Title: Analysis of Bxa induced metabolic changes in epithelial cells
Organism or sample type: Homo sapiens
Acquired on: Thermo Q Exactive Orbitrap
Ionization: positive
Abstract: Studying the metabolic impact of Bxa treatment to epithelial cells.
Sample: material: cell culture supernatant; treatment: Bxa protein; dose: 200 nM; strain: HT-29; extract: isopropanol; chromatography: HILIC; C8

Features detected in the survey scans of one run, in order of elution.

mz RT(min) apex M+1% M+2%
169.095 9.65 1.6e5 - -
246.156 9.65 5.0e4 - -
291.185 9.65 4.9e4 - -
175.115 9.65 4.2e4 - -
388.178 9.65 4.1e4 45 -
253.047 9.65 3.5e4 12 -
366.151 9.65 2.6e4 28 -
170.092 9.65 2.2e4 - -
84.960 9.68 1.1e5 - -
74.096 9.68 7.5e4 - -
130.097 9.68 2.2e4 - -
191.139 9.69 4.9e4 - -
158.027 9.70 1.1e5 - -
170.081 9.71 1.7e5 9 -
144.982 9.71 3.8e4 - -
147.076 9.71 2.4e4 - -
188.139 9.72 1.8e4 - -
163.133 9.73 1.2e5 - -
232.140 9.73 3.2e4 - -
84.081 9.73 9.1e4 - -
175.124 9.73 2.5e4 - -
184.986 9.73 2.1e4 - -
141.959 9.73 1.8e4 - -
167.013 9.74 7.6e4 - -
144.048 9.74 7.6e4 - -
292.198 9.74 5.6e4 13 -
296.046 9.74 2.9e4 - -
143.997 9.75 9.7e4 - -
325.161 9.75 3.1e4 15 -
148.043 9.76 2.3e4 - -
266.110 9.77 1.2e5 - -
178.086 9.77 5.8e4 - -
370.167 9.77 2.2e4 - -
264.849 9.80 2.5e4 - -
264.846 9.81 2.0e4 - -
196.170 9.82 1.6e5 - -
145.051 9.82 1.1e5 - -
266.107 9.82 1.0e5 - -
382.191 9.82 2.6e4 - -
266.459 9.82 1.9e4 - -
268.104 9.82 1.8e4 - -
130.086 9.83 1.5e5 - -
163.098 9.83 4.1e4 - -
265.375 9.83 2.6e4 - -
263.775 9.83 2.1e4 - -
81.045 9.83 5.0e4 - -
267.117 9.84 1.9e5 - -
123.068 9.84 4.0e4 - -
170.117 9.85 9.5e4 10 -
161.128 9.87 1.7e5 6 -
266.110 9.88 1.6e5 - -
388.177 9.91 3.1e4 - -
204.154 9.93 1.8e5 4 -
241.155 9.93 1.1e5 - -
204.147 9.93 3.2e4 - -
84.960 9.93 1.0e5 - -
72.081 9.94 2.9e4 - -
122.081 9.95 6.1e4 - -
249.096 9.95 3.4e4 - -
74.096 9.96 8.9e4 - -
188.176 9.97 1.1e5 - -
170.081 9.97 1.9e5 - -
158.027 9.97 1.2e5 - -
152.071 9.99 2.1e4 - -
132.102 10.00 1.4e5 - -
170.092 10.01 7.7e4 - -
255.944 10.01 2.3e4 - -
188.176 10.01 1.6e5 9 -
223.988 10.03 2.6e4 - -
74.096 10.04 9.0e4 - -
203.081 10.05 1.3e5 - -
84.960 10.05 9.6e4 - -
156.077 10.06 2.0e5 - -
203.150 10.06 1.5e5 - -
178.086 10.06 3.2e4 - -
102.128 10.07 3.5e4 - -
262.180 10.07 2.7e4 - -
317.325 10.08 2.0e4 - -
170.081 10.10 1.9e5 - -
163.133 10.10 1.4e5 - -
203.081 10.10 1.2e5 - -
482.405 10.12 2.7e4 - -
166.086 10.14 3.5e4 - -
132.102 10.14 1.5e5 - -
171.085 10.14 1.9e4 - -
350.893 10.14 1.8e4 - -
152.947 10.15 2.9e4 - -
353.117 10.15 1.8e4 - -
171.096 10.16 2.2e4 - -
282.905 10.16 2.8e4 - -
124.087 10.19 2.6e4 - -
330.300 10.19 2.5e4 - -
289.293 10.19 5.1e4 - -
156.077 10.20 1.1e5 - -
288.922 10.20 4.3e4 - -
220.935 10.20 3.9e4 - -
143.997 10.21 8.0e4 5 -
215.139 10.24 1.9e4 - -
123.080 10.25 1.9e4 - -
158.027 10.27 1.2e5 - -
